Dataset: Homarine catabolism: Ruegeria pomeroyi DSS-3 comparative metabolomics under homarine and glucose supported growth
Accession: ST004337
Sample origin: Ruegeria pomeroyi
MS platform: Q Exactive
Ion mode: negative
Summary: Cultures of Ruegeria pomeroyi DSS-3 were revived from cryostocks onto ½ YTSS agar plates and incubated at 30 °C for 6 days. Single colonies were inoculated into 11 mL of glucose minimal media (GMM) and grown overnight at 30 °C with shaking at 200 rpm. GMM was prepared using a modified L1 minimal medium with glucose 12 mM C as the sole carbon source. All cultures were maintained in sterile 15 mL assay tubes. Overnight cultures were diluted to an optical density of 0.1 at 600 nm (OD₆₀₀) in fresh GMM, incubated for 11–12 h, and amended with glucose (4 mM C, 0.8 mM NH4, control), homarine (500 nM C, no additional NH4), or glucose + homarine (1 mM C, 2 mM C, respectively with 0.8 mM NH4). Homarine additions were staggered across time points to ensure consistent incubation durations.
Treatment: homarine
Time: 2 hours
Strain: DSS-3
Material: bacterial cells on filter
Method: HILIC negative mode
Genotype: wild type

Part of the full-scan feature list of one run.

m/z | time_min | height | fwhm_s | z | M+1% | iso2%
61.9862 | 12.82 | 3.5e4 | 5 | - | - | -
140.0455 | 12.82 | 3.4e4 | 13 | - | - | -
103.0025 | 12.83 | 1.9e5 | 10 | - | - | -
175.0241 | 12.85 | 6.2e4 | 11 | - | - | -
68.9945 | 12.87 | 4.9e4 | 14 | - | - | -
61.0261 | 12.87 | 4.6e4 | 33 | - | - | -
116.9584 | 12.87 | 3.8e4 | 41 | - | - | -
134.9596 | 12.88 | 5.8e4 | 75 | - | - | -
82.0048 | 12.88 | 5.3e4 | 9 | - | - | -
173.0459 | 12.88 | 4.9e4 | 19 | - | - | -
161.0825 | 12.88 | 4.4e4 | 18 | - | - | -
110.0429 | 12.88 | 4.1e4 | 18 | - | - | -
289.1043 | 12.88 | 3.9e4 | 6 | - | - | -
228.0697 | 12.88 | 3.6e4 | 15 | - | - | -
181.0135 | 12.90 | 4.2e4 | 16 | - | - | -
157.0113 | 12.90 | 3.8e4 | 24 | - | - | -
328.8774 | 12.90 | 3.4e4 | 7 | - | - | -
214.9336 | 12.92 | 4.0e4 | 8 | - | - | -
119.0239 | 12.92 | 4.0e4 | 6 | - | - | -
121.0284 | 12.93 | 3.1e5 | 13 | - | - | -
89.0232 | 12.93 | 8.0e4 | 48 | - | - | -
117.9276 | 12.93 | 3.6e4 | 37 | - | - | -
115.0025 | 12.95 | 2.6e5 | 13 | - | - | -
61.0034 | 12.95 | 6.6e4 | 12 | - | - | -
75.9934 | 12.95 | 6.2e4 | 11 | - | - | -
259.0224 | 12.95 | 4.3e4 | 20 | - | - | -
71.0126 | 12.98 | 5.1e4 | 31 | - | - | -
129.0546 | 13.00 | 4.0e4 | 10 | - | - | -
188.9388 | 13.02 | 6.9e4 | 58 | - | - | -
72.9918 | 13.03 | 4.3e4 | 20 | - | - | -
181.9581 | 13.03 | 3.5e4 | 23 | - | - | -
122.0348 | 13.05 | 1.2e5 | 9 | - | - | -
139.0503 | 13.05 | 3.4e4 | 8 | - | - | -
65.0133 | 13.06 | 2.5e5 | 5 | - | - | -
66.0085 | 13.06 | 1.1e5 | 31 | - | - | -
134.0714 | 13.06 | 5.8e4 | 26 | - | - | -
119.0240 | 13.06 | 4.5e4 | 11 | - | - | -
67.0289 | 13.06 | 4.1e4 | 8 | - | - | -
94.0034 | 13.06 | 4.0e4 | 11 | - | - | -
173.0459 | 13.06 | 3.8e4 | 20 | - | - | -
123.0188 | 13.06 | 3.8e4 | 18 | - | - | -
216.0887 | 13.06 | 3.4e4 | 12 | - | - | -
134.0461 | 13.06 | 3.4e4 | 6 | - | - | -
482.1020 | 13.08 | 1.7e5 | 14 | 1 | 23 | -
115.0057 | 13.08 | 4.0e4 | 15 | - | - | -
116.9274 | 13.11 | 2.4e5 | 89 | - | - | -
152.9854 | 13.11 | 9.1e4 | 12 | - | - | -
122.9664 | 13.13 | 8.3e4 | 70 | - | - | -
61.0269 | 13.15 | 3.9e4 | 31 | - | - | -
125.8989 | 13.15 | 3.6e4 | 47 | - | - | -
174.9613 | 13.15 | 3.4e4 | 17 | - | - | -
61.0163 | 13.16 | 6.9e4 | 25 | - | - | -
473.2828 | 13.18 | 3.4e4 | 15 | - | - | -
146.0714 | 13.20 | 4.4e4 | 18 | - | - | -
119.0603 | 13.20 | 3.7e4 | 15 | - | - | -
212.9374 | 13.20 | 3.3e4 | 37 | - | - | -
139.9745 | 13.24 | 3.9e4 | 19 | - | - | -
129.0546 | 13.26 | 3.6e4 | 40 | - | - | -
246.9298 | 13.28 | 1.0e5 | 68 | - | - | -
208.9342 | 13.28 | 3.7e4 | 19 | - | - | -
162.9592 | 13.29 | 1.2e5 | 73 | - | - | -
228.9316 | 13.31 | 6.4e4 | 39 | - | - | -
96.0555 | 13.31 | 4.4e4 | 9 | - | - | -
204.9127 | 13.36 | 4.8e4 | 60 | - | - | -
238.9484 | 13.36 | 4.5e4 | 39 | - | - | -
116.0342 | 13.36 | 4.2e4 | 37 | - | - | -
140.0455 | 13.36 | 3.8e4 | 5 | - | - | -
80.0106 | 13.39 | 7.7e4 | 93 | - | - | -
98.9478 | 13.43 | 1.7e5 | 73 | - | - | -
103.0388 | 13.43 | 3.6e4 | 13 | - | - | -
227.2013 | 13.43 | 3.5e4 | 73 | - | - | -
102.9875 | 13.44 | 3.4e4 | 10 | - | - | -
280.9054 | 13.46 | 4.5e4 | 65 | - | - | -
221.1544 | 13.46 | 3.8e4 | 59 | - | - | -
76.9901 | 13.48 | 7.7e4 | 76 | - | - | -
61.0162 | 13.48 | 6.8e4 | 10 | - | - | -
144.9745 | 13.48 | 5.8e4 | 26 | - | - | -
71.0125 | 13.48 | 3.6e4 | 7 | - | - | -
180.9574 | 13.49 | 1.6e5 | 74 | - | - | -
132.9833 | 13.49 | 9.1e4 | 57 | - | - | -
222.9146 | 13.51 | 7.5e4 | 29 | - | - | -
166.9566 | 13.52 | 6.9e4 | 35 | - | - | -
140.9646 | 13.54 | 1.6e5 | 65 | - | - | -
182.9551 | 13.54 | 3.5e4 | 35 | - | - | -
61.0167 | 13.56 | 7.4e4 | 5 | - | - | -
149.0459 | 13.56 | 7.1e4 | 22 | - | - | -
172.9761 | 13.56 | 5.9e4 | 47 | - | - | -
107.0371 | 13.56 | 3.6e4 | 21 | - | - | -
133.0590 | 13.56 | 3.5e4 | 9 | - | - | -
198.9555 | 13.57 | 3.4e4 | 59 | - | - | -
156.9426 | 13.59 | 1.3e5 | 126 | - | - | -
214.0806 | 13.59 | 1.1e5 | 30 | - | - | -
68.9945 | 13.59 | 5.2e4 | 36 | - | - | -
135.0554 | 13.59 | 3.5e4 | 24 | - | - | -
367.0359 | 13.61 | 3.2e5 | 16 | 1 | 12 | -
389.0180 | 13.61 | 4.4e4 | 13 | - | - | -
82.0286 | 13.62 | 2.9e5 | 14 | - | - | -
92.0242 | 13.62 | 2.9e5 | 7 | - | - | -
68.0130 | 13.62 | 2.8e5 | 5 | - | - | -
65.0132 | 13.62 | 2.3e5 | 5 | - | - | -
